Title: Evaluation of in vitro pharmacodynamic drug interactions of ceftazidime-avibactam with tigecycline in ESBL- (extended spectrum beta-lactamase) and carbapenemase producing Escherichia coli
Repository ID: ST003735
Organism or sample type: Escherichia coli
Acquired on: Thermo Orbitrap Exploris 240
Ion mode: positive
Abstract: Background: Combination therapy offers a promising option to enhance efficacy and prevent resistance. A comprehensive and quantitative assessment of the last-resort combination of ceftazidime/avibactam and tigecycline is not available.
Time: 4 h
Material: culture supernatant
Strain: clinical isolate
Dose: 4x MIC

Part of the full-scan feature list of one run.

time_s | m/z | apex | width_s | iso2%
127 | 247.111 | 7.2e5 | 13 | -
127 | 86.064 | 7.0e5 | 6 | -
128 | 185.165 | 4.1e6 | 12 | -
128 | 120.081 | 2.1e6 | 6 | -
128 | 707.467 | 1.3e6 | 8 | -
128 | 231.162 | 1.1e6 | 6 | -
128 | 228.416 | 7.7e5 | 22 | -
129 | 132.102 | 5.9e6 | 10 | -
129 | 135.091 | 1.3e6 | 5 | -
129 | 212.103 | 1.2e6 | 6 | -
129 | 231.177 | 1.0e6 | 25 | -
129 | 251.158 | 9.6e5 | 20 | -
129 | 251.141 | 9.4e5 | 27 | -
129 | 123.092 | 8.9e5 | 13 | -
129 | 269.186 | 7.6e5 | 10 | -
129 | 337.195 | 7.4e5 | 23 | -
129 | 170.081 | 6.8e5 | 8 | -
130 | 380.194 | 1.4e6 | 11 | -
130 | 277.122 | 1.2e6 | 12 | -
130 | 575.420 | 1.0e6 | 10 | -
130 | 102.055 | 7.2e5 | 64 | -
130 | 247.144 | 6.1e5 | 16 | -
131 | 352.132 | 6.3e5 | 8 | -
131 | 342.151 | 5.8e5 | 9 | -
131 | 85.560 | 5.5e5 | 8 | -
131 | 371.160 | 5.1e5 | 11 | -
132 | 102.102 | 1.7e6 | 6 | -
132 | 705.451 | 8.3e5 | 8 | -
132 | 461.242 | 6.3e5 | 24 | -
132 | 281.176 | 6.2e5 | 6 | -
132 | 231.158 | 4.9e5 | 20 | -
133 | 233.174 | 8.1e5 | 15 | -
133 | 622.416 | 7.4e5 | 14 | -
133 | 673.448 | 5.1e5 | 11 | -
134 | 72.081 | 4.2e6 | 9 | -
134 | 669.454 | 3.7e6 | 11 | -
134 | 392.181 | 3.5e6 | 14 | -
134 | 657.454 | 3.2e6 | 25 | -
134 | 343.236 | 2.8e6 | 10 | -
134 | 70.064 | 2.7e6 | 15 | -
134 | 211.144 | 2.7e6 | 29 | -
134 | 592.381 | 1.6e6 | 8 | -
134 | 364.220 | 1.3e6 | 13 | -
134 | 279.134 | 1.2e6 | 16 | -
134 | 470.297 | 1.1e6 | 44 | -
134 | 374.228 | 9.9e5 | 57 | -
134 | 279.159 | 6.6e5 | 6 | -
134 | 307.111 | 4.9e5 | 14 | -
134 | 365.207 | 4.9e5 | 18 | -
135 | 289.154 | 4.7e6 | 6 | -
135 | 183.149 | 1.5e6 | 12 | -
135 | 570.385 | 1.5e6 | 8 | -
135 | 231.162 | 1.2e6 | 12 | -
135 | 342.222 | 8.1e5 | 19 | -
135 | 219.134 | 7.8e5 | 62 | -
135 | 303.170 | 6.1e5 | 9 | -
136 | 120.081 | 3.4e6 | 12 | -
136 | 408.249 | 2.0e6 | 11 | -
136 | 215.102 | 1.1e6 | 14 | -
136 | 133.032 | 8.5e5 | 179 | -
136 | 228.418 | 7.7e5 | 14 | -
136 | 369.213 | 7.1e5 | 16 | -
136 | 347.160 | 4.9e5 | 12 | -
136 | 188.128 | 4.9e5 | 6 | -
137 | 342.227 | 1.5e6 | 11 | -
137 | 306.144 | 1.5e6 | 11 | -
137 | 136.062 | 1.3e6 | 6 | -
137 | 219.080 | 8.4e5 | 6 | -
137 | 593.385 | 5.0e5 | 10 | -
137 | 271.165 | 1.7e6 | 8 | -
137 | 289.139 | 1.3e6 | 6 | 24
137 | 279.181 | 9.4e5 | 6 | -
137 | 780.521 | 7.9e5 | 8 | -
137 | 229.146 | 6.9e5 | 16 | -
138 | 514.323 | 2.0e6 | 25 | -
138 | 130.050 | 1.7e6 | 109 | -
138 | 482.297 | 1.6e6 | 9 | -
138 | 245.177 | 1.3e6 | 18 | -
138 | 768.521 | 1.1e6 | 7 | -
138 | 410.171 | 1.1e6 | 9 | -
138 | 302.207 | 7.4e5 | 27 | -
138 | 87.100 | 7.2e5 | 20 | -
138 | 362.210 | 6.3e5 | 7 | -
138 | 539.285 | 5.9e5 | 9 | -
139 | 300.155 | 1.8e6 | 16 | -
139 | 229.162 | 8.0e5 | 21 | -
139 | 259.129 | 6.9e5 | 8 | -
139 | 229.161 | 6.3e5 | 11 | -
139 | 312.192 | 5.9e5 | 24 | -
139 | 144.065 | 5.7e5 | 55 | -
140 | 377.145 | 1.3e6 | 7 | -
141 | 337.223 | 8.7e5 | 24 | -
141 | 187.144 | 5.5e5 | 21 | -
142 | 139.050 | 3.2e6 | 8 | -
142 | 231.163 | 1.1e6 | 18 | -
142 | 374.171 | 6.0e5 | 13 | -
142 | 331.150 | 5.1e5 | 11 | -
143 | 378.238 | 1.0e6 | 13 | -
143 | 303.191 | 9.4e5 | 10 | -
143 | 449.273 | 9.4e5 | 14 | -
